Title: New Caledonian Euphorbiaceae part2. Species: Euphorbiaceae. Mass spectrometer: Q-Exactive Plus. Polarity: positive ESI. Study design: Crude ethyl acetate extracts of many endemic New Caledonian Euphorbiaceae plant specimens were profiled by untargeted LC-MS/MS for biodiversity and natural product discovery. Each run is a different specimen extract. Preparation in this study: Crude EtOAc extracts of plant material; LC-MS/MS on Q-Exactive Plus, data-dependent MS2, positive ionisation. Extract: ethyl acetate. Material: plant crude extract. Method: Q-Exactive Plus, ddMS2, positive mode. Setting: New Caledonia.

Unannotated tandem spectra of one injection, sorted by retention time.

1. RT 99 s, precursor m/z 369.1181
63.9054 ... 4
117.0337 ... 3
139.0390 ... 14
145.0284 ... 44
175.0389 ... 4
177.0546 ... 100
178.0577 ... 5
207.0651 ... 4

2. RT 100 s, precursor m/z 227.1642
55.0549 ... 5
69.0341 ... 15
69.0705 ... 13
76.0509 ... 4
81.0703 ... 4
83.0497 ... 10
83.0859 ... 5
86.0353 ... 4
93.0702 ... 5
95.0859 ... 7
97.0650 ... 4
97.1014 ... 7
99.0807 ... 6
107.0859 ... 17
109.1013 ... 5
111.0807 ... 6
112.0871 ... 6
114.0914 ... 5
121.1014 ... 9
125.0962 ... 100
126.0995 ... 4
133.1010 ... 4
135.0807 ... 6
142.0974 ... 10
149.0960 ... 34
149.1325 ... 6
151.1117 ... 13
153.0910 ... 21
154.0978 ... 5
160.1078 ... 4
163.1481 ... 7
167.0034 ... 4
173.1323 ... 5
191.1429 ... 9
209.0798 ... 4
209.1534 ... 11

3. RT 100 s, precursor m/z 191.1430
61.0113 ... 6
69.0341 ... 10
69.0705 ... 11
81.0705 ... 8
83.0497 ... 8
91.0546 ... 13
93.0702 ... 9
95.0496 ... 8
95.0859 ... 17
97.0653 ... 7
105.0703 ... 7
107.0493 ... 5
107.0858 ... 34
109.0650 ... 6
119.0858 ... 6
121.0287 ... 9
121.0649 ... 13
121.1013 ... 25
123.0805 ... 5
131.0855 ... 12
133.1012 ... 15
135.0440 ... 8
135.0804 ... 19
135.1166 ... 6
145.1013 ... 6
146.9458 ... 5
147.1168 ... 15
149.0233 ... 6
149.0961 ... 65
149.1322 ... 12
150.0994 ... 4
150.9510 ... 5
163.0391 ... 4
163.1482 ... 11
173.1326 ... 25
191.1430 ... 100

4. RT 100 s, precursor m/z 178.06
89.0390 ... 8
117.0337 ... 45
118.0370 ... 6
134.0363 ... 3
134.9562 ... 3
135.0443 ... 3
145.0284 ... 100
146.0317 ... 18
149.0597 ... 21
150.0630 ... 4
150.9509 ... 2
178.0582 ... 4

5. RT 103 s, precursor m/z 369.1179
64.9717 ... 7
69.0340 ... 6
69.0704 ... 2
81.0339 ... 16
85.0289 ... 8
91.0546 ... 3
97.0288 ... 5
99.0444 ... 5
109.0286 ... 8
119.0492 ... 11
127.0392 ... 6
139.0389 ... 8
145.0281 ... 22
147.0438 ... 22
149.0959 ... 2
153.0184 ... 11
175.0388 ... 100
176.0439 ... 5
177.0544 ... 53
207.0650 ... 93
208.0683 ... 4
224.0676 ... 2

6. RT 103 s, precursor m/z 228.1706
69.0704 ... 28
84.0559 ... 3
114.0915 ... 4
125.0951 ... 2
142.0975 ... 14
143.1010 ... 3
152.1177 ... 4
160.1080 ... 100
161.1120 ... 4
228.1706 ... 64

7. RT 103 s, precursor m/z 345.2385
55.0548 ... 3
69.0704 ... 4
96.0812 ... 8
101.0601 ... 2
114.0915 ... 100
115.0754 ... 4
115.0950 ... 2
132.1019 ... 15
137.0597 ... 14
214.1439 ... 3
227.1755 ... 8
228.1592 ... 56
229.1626 ... 3
245.1858 ... 13
327.2273 ... 20

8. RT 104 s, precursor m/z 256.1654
69.0704 ... 18
86.0605 ... 2
98.0353 ... 5
110.0714 ... 6
128.0818 ... 10
134.9561 ... 6
142.0976 ... 3
146.0812 ... 3
150.9510 ... 4
170.0923 ... 100
171.0963 ... 4
178.9459 ... 3
188.1029 ... 36
189.1062 ... 2
196.1445 ... 4
238.1547 ... 5
256.1653 ... 23

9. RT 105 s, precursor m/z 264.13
154.0974 ... 10
208.1442 ... 6
209.1481 ... 2
226.1548 ... 100
227.1581 ... 27
228.1602 ... 3
264.1284 ... 27

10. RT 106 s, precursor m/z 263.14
154.0974 ... 10
208.1443 ... 6
226.1548 ... 100
227.1580 ... 19

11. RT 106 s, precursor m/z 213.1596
55.9351 ... 9
56.9655 ... 3
59.0498 ... 4
60.0564 ... 4
67.0549 ... 3
69.0341 ... 3
69.0704 ... 92
73.0402 ... 32
80.0497 ... 5
83.0858 ... 5
84.0812 ... 100
87.0444 ... 5
88.0761 ... 40
93.0704 ... 6
94.0656 ... 3
98.9755 ... 5
102.0916 ... 99
107.0857 ... 5
119.0601 ... 3
126.1025 ... 3
127.0866 ... 59
136.0756 ... 42
137.0789 ... 3
139.0752 ... 3
141.1021 ... 11
145.0972 ... 66
146.1001 ... 3
151.9583 ... 3
153.0180 ... 11
154.0861 ... 4
166.0867 ... 11
167.0703 ... 3
183.9120 ... 3
195.1493 ... 4
196.1333 ... 3
213.1596 ... 55

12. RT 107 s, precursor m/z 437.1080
55.0185 ... 4
57.0341 ... 3
61.0290 ... 12
69.0343 ... 3
73.0290 ... 100
114.0916 ... 4
115.0390 ... 3
123.0442 ... 62
149.0233 ... 40
151.0387 ... 4
153.0182 ... 71
161.0235 ... 3
165.0182 ... 12
167.0337 ... 10
167.0708 ... 2
177.0538 ... 3
179.0337 ... 7
181.0504 ... 3
183.0288 ... 4
195.0291 ... 24
203.0344 ... 7
219.0290 ... 11
231.0291 ... 11
231.0651 ... 28
232.0709 ... 29
233.0779 ... 3
241.0506 ... 3
249.0392 ... 15
259.0600 ... 73
260.0628 ... 7
287.0551 ... 15
297.0759 ... 4
301.0705 ... 3
305.0656 ... 7
309.0759 ... 2
325.0709 ... 9

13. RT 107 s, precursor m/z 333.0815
81.0341 ... 2
85.0288 ... 13
97.0287 ... 2
109.0286 ... 3
127.0389 ... 8
153.0182 ... 100
154.0220 ... 3
171.0286 ... 10
215.1276 ... 9

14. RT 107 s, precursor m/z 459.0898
63.9989 ... 29
89.0602 ... 5
114.0909 ... 6
153.0180 ... 4
155.0314 ... 12
156.9595 ... 2
175.0002 ... 10
203.9594 ... 2
327.0469 ... 16
344.9232 ... 2
381.7700 ... 2
459.0896 ... 100

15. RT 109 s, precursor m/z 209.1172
67.0549 ... 9
69.0705 ... 13
71.0497 ... 16
79.0547 ... 13
83.0497 ... 9
91.0546 ... 10
93.0703 ... 19
97.0652 ... 8
105.0701 ... 11
106.0414 ... 10
107.0493 ... 13
107.0858 ... 32
111.0443 ... 7
119.0857 ... 13
121.0649 ... 34
121.1011 ... 24
125.0598 ... 14
131.0855 ... 55
135.0802 ... 7
135.1169 ... 9
145.1011 ... 34
147.0805 ... 8
149.0597 ... 23
149.0960 ... 100
150.0995 ... 8
153.0545 ... 11
163.0752 ... 9
163.1116 ... 35
165.0910 ... 17
167.1065 ... 12
173.0958 ... 7
177.0547 ... 13
185.9274 ... 9
191.1065 ... 50
203.9383 ... 18
209.1172 ... 39

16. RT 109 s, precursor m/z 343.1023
69.0341 ... 6
81.0340 ... 17
85.0290 ... 5
97.0288 ... 2
109.0285 ... 6
123.0439 ... 3
140.0466 ... 11
155.0703 ... 6
181.0493 ... 100
182.0528 ... 3

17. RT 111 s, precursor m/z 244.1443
69.0705 ... 6
83.0497 ... 4
148.0870 ... 4
160.0868 ... 13
174.0658 ... 2
176.0818 ... 87
177.0856 ... 4
189.0894 ... 2
192.0769 ... 5
226.1334 ... 6
244.1442 ... 100

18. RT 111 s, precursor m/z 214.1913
60.0563 ... 11
63.9050 ... 3
63.9087 ... 2
69.0705 ... 27
72.0562 ... 51
73.0400 ... 1
84.0812 ... 2
86.0969 ... 8
88.0763 ... 3
95.0858 ... 1
104.1073 ... 23
107.0495 ... 4
114.0916 ... 16
121.1010 ... 2
128.1183 ... 57
129.1221 ... 2
135.0806 ... 1
140.1182 ... 20
146.1288 ... 49
147.1320 ... 1
149.0960 ... 2
163.0751 ... 2
167.0703 ... 7
168.0734 ... 2
177.0902 ... 2
195.0904 ... 5
196.0933 ... 2
196.1808 ... 19
214.1912 ... 100

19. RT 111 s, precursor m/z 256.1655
60.0563 ... 17
69.0705 ... 25
70.0657 ... 10
85.0652 ... 3
110.0716 ... 6
114.0551 ... 3
128.0819 ... 15
128.1182 ... 38
129.0549 ... 4
142.0971 ... 2
156.0769 ... 2
170.0923 ... 100
171.0959 ... 3
188.1029 ... 55
189.1056 ... 3
256.1652 ... 17

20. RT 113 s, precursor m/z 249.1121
128.0621 ... 6
129.0700 ... 23
131.0856 ... 36
133.0648 ... 7
141.0699 ... 7
143.0855 ... 9
144.0571 ... 6
145.0648 ... 7
146.0725 ... 4
153.0695 ... 6
157.0648 ... 18
159.0804 ... 76
160.0842 ... 4
161.0959 ... 24
169.0760 ... 7
170.0723 ... 9
171.0802 ... 17
173.0598 ... 8
174.0678 ... 4
175.0755 ... 6
187.0753 ... 56
188.0805 ... 6
189.0909 ... 31
190.0630 ... 4
198.0673 ... 5
199.0752 ... 12
203.0698 ... 5
204.0780 ... 38
205.0850 ... 6
206.0929 ... 4
216.0780 ... 13
218.0938 ... 6
219.1012 ... 5
221.1169 ... 8
231.1015 ... 22
249.1119 ... 100

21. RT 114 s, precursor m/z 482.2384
105.0702 ... 5
133.0649 ... 7
137.0595 ... 3
149.0598 ... 4
150.0676 ... 4
151.0754 ... 5
153.0182 ... 11
154.0215 ... 2
163.0389 ... 4
165.0910 ... 7
167.0702 ... 12
177.0546 ... 7
179.0701 ... 4
181.0861 ... 3
193.0859 ... 100
194.0891 ... 7
209.0810 ... 3
211.0964 ... 72
212.0999 ... 5

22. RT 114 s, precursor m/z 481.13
63.9474 ... 4
85.0287 ... 3
105.0701 ... 5
121.0648 ... 2
133.0647 ... 7
137.0594 ... 3
149.0595 ... 6
150.0673 ... 3
151.0752 ... 5
153.0181 ... 46
154.0212 ... 2
163.0385 ... 4
165.0909 ... 7
167.0701 ... 14
177.0543 ... 9
179.0705 ... 5
181.0856 ... 4
191.0693 ... 2
193.0857 ... 100
209.0807 ... 6
211.0962 ... 78
247.0969 ... 4
275.0908 ... 7
371.1498 ... 2

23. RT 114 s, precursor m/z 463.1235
64.0083 ... 4
153.0181 ... 100
154.0212 ... 5
183.0648 ... 3
192.0778 ... 2
204.0776 ... 2
216.0782 ... 2
217.0495 ... 2
221.0805 ... 5
232.0730 ... 5
247.0960 ... 16
249.0745 ... 2
275.0910 ... 21
293.1012 ... 4
446.2620 ... 4

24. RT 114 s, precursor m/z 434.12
64.0114 ... 2
271.0594 ... 7
272.0628 ... 2
281.0801 ... 3
283.0596 ... 100
284.0631 ... 38
285.0660 ... 3
295.0601 ... 7
296.0643 ... 3
297.0740 ... 2
309.0395 ... 3
309.0746 ... 20
310.0784 ... 8
313.0701 ... 76
314.0736 ... 31
315.0757 ... 3
323.0907 ... 23
324.0942 ... 11
333.0750 ... 4
337.0701 ... 31
338.0736 ... 15
349.0701 ... 17
350.0735 ... 9
351.0847 ... 5
352.0897 ... 2
361.0700 ... 13
362.0735 ... 8
367.0813 ... 3
379.0807 ... 11
380.0845 ... 6
397.0912 ... 4
398.0947 ... 2

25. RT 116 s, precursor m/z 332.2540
69.0704 ... 6
73.0402 ... 2
84.0812 ... 14
102.0916 ... 18
120.1020 ... 28
121.1053 ... 1
127.0866 ... 17
145.0969 ... 3
157.0969 ... 1
174.1231 ... 2
188.1648 ... 1
195.1486 ... 2
213.1598 ... 1
242.1857 ... 2
246.1810 ... 2
247.1644 ... 1
264.1915 ... 23
265.1952 ... 1
314.2423 ... 1
332.2539 ... 100

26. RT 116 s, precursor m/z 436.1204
273.0652 ... 5
283.0594 ... 38
284.0630 ... 42
285.0653 ... 78
286.0686 ... 14
295.0596 ... 4
296.0627 ... 4
297.0657 ... 9
299.0800 ... 6
309.0744 ... 7
310.0782 ... 5
311.0809 ... 14
313.0697 ... 32
314.0734 ... 37
315.0757 ... 100
316.0782 ... 17
323.0899 ... 10
324.0938 ... 7
325.0970 ... 27
326.1019 ... 4
327.0764 ... 4
337.0695 ... 9
338.0729 ... 10
339.0759 ... 34
340.0785 ... 7
345.0862 ... 8
351.0766 ... 15
352.0825 ... 3
353.0919 ... 9
363.0759 ... 12
369.0864 ... 11
381.0863 ... 19
382.0894 ... 4
399.0970 ... 23
400.0986 ... 5
417.1079 ... 5

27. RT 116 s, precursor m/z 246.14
138.1024 ... 11
178.0972 ... 5
192.1492 ... 8
210.1597 ... 100
211.1632 ... 8
246.1363 ... 23

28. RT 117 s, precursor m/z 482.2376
105.0702 ... 5
123.0806 ... 2
133.0648 ... 7
137.0595 ... 3
149.0595 ... 5
150.0675 ... 3
151.0754 ... 5
163.0391 ... 3
165.0910 ... 7
167.0701 ... 12
177.0546 ... 8
179.0697 ... 4
181.0861 ... 3
193.0858 ... 100
194.0892 ... 7
209.0802 ... 3
211.0963 ... 81
212.0999 ... 5

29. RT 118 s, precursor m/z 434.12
64.0121 ... 7
121.0281 ... 3
217.0491 ... 4
243.0284 ... 3
271.0592 ... 5
283.0597 ... 84
284.0635 ... 34
285.0678 ... 4
295.0600 ... 9
297.0746 ... 6
309.0747 ... 10
310.0772 ... 4
311.0540 ... 4
313.0702 ... 100
314.0735 ... 38
315.0761 ... 4
323.0910 ... 26
324.0944 ... 10
325.0688 ... 4
337.0702 ... 32
338.0736 ... 14
343.0815 ... 7
344.0846 ... 4
349.0708 ... 8
350.0750 ... 4
351.0852 ... 7
352.0882 ... 4
361.0708 ... 6
367.0810 ... 11
368.0831 ... 5
379.0810 ... 12
380.0844 ... 7
397.0920 ... 20
398.0947 ... 10
415.1022 ... 5
416.1070 ... 3

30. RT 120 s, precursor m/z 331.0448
253.0130 ... 2
271.0234 ... 14
299.0186 ... 100
300.0230 ... 9
315.0859 ... 3
316.0214 ... 51
317.0241 ... 4
331.0447 ... 54

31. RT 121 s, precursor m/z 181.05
55.0185 ... 1
61.0112 ... 1
65.0392 ... 14
67.0549 ... 5
69.0342 ... 3
79.0548 ... 2
82.0418 ... 4
84.9603 ... 2
85.0289 ... 10
91.0546 ... 1
93.0339 ... 5
93.0702 ... 2
95.0496 ... 3
97.0286 ... 1
97.0653 ... 5
108.0207 ... 1
110.0366 ... 7
111.0445 ... 4
121.0650 ... 2
121.1011 ... 1
125.0599 ... 6
135.0802 ... 1
137.0597 ... 1
138.0313 ... 4
139.0390 ... 1
142.0262 ... 5
148.0518 ... 2
153.0547 ... 14
157.0110 ... 2
163.0388 ... 3
163.1117 ... 1
164.0705 ... 1
166.0256 ... 1
171.0652 ... 19
174.9854 ... 2
181.0495 ... 100

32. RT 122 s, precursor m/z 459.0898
155.0323 ... 6
175.0001 ... 20
177.0547 ... 7
315.0881 ... 6
327.0462 ... 23
459.0893 ... 100

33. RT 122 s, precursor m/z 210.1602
69.0705 ... 21
86.0354 ... 4
100.0760 ... 3
125.0949 ... 2
142.0975 ... 100
143.1015 ... 3
210.1600 ... 10

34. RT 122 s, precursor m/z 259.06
55.0185 ... 3
64.0100 ... 2
97.0653 ... 3
121.0285 ... 2
149.0234 ... 100
150.0268 ... 5
153.0182 ... 3
185.0596 ... 6
213.0546 ... 15
231.0651 ... 94
232.0685 ... 7
241.0496 ... 9
259.0598 ... 10

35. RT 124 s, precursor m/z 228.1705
57.0452 ... 3
67.0549 ... 2
69.0705 ... 12
70.0656 ... 3
72.0562 ... 4
73.0640 ... 26
84.0562 ... 10
84.0812 ... 52
85.0592 ... 2
98.0716 ... 22
99.0795 ... 11
102.0664 ... 3
109.1014 ... 2
112.0872 ... 4
114.0915 ... 3
125.0710 ... 3
125.1074 ... 4
126.1027 ... 63
127.1061 ... 3
140.1181 ... 11
141.1259 ... 100
142.0978 ... 3
142.1300 ... 5
160.1075 ... 2
170.1288 ... 7
173.1161 ... 4
210.1596 ... 2
228.1711 ... 5

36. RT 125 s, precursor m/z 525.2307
153.0183 ... 2
203.0534 ... 1
275.0732 ... 2
317.0838 ... 1
333.0782 ... 6
335.0943 ... 15
336.0978 ... 1
393.1879 ... 8
394.1918 ... 1
525.2302 ... 100

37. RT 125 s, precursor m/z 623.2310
95.0107 ... 3
112.0132 ... 2
113.0210 ... 6
185.0421 ... 10
189.0522 ... 3
193.0860 ... 5
201.0369 ... 9
203.0524 ... 25
211.0962 ... 7
219.0625 ... 8
232.0705 ... 13
233.0776 ... 9
234.0860 ... 100
235.0928 ... 18
413.1566 ... 28
414.1592 ... 3
443.1673 ... 4
623.2324 ... 5

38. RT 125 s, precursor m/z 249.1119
128.0621 ... 6
129.0699 ... 22
131.0855 ... 36
133.0647 ... 4
133.1011 ... 4
141.0697 ... 6
143.0856 ... 10
144.0569 ... 7
145.0649 ... 9
146.0729 ... 4
147.0440 ... 5
153.0698 ... 6
157.0648 ... 20
159.0803 ... 82
160.0839 ... 5
161.0594 ... 4
161.0959 ... 24
169.0759 ... 7
170.0720 ... 9
171.0802 ... 17
173.0592 ... 10
175.0755 ... 6
187.0752 ... 58
188.0810 ... 6
189.0908 ... 32
198.0672 ... 6
199.0747 ... 10
203.0702 ... 7
204.0779 ... 36
205.0849 ... 7
206.0941 ... 4
216.0779 ... 16
219.1014 ... 5
221.1169 ... 7
231.1013 ... 23
249.1118 ... 100

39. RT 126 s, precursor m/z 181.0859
61.0112 ... 1
65.0392 ... 2
69.0340 ... 1
79.0546 ... 1
84.9600 ... 2
85.0289 ... 1
91.0546 ... 3
93.0338 ... 1
93.0703 ... 3
95.0495 ... 2
97.0651 ... 1
103.0545 ... 1
106.0416 ... 1
107.0496 ... 1
107.0856 ... 1
109.0652 ... 1
121.0650 ... 6
121.1011 ... 1
123.0444 ... 1
125.0596 ... 1
136.0520 ... 1
137.0596 ... 6
138.0311 ... 1
138.0676 ... 4
142.0258 ... 1
148.0518 ... 22
149.0597 ... 4
151.0390 ... 2
153.0545 ... 2
153.0908 ... 1
157.0109 ... 2
163.0394 ... 1
164.0705 ... 2
166.0624 ... 2
171.0650 ... 2
181.0858 ... 100

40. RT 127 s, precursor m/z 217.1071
55.0550 ... 10
83.0497 ... 20
83.0861 ... 3
85.0653 ... 4
87.0445 ... 5
89.0237 ... 5
89.0601 ... 9
101.0601 ... 14
111.0443 ... 67
112.0476 ... 3
113.0599 ... 2
127.0755 ... 8
129.0547 ... 6
155.0702 ... 100
156.0737 ... 6
157.0109 ... 7
173.0808 ... 40
174.0840 ... 2
199.0966 ... 3
217.1069 ... 21
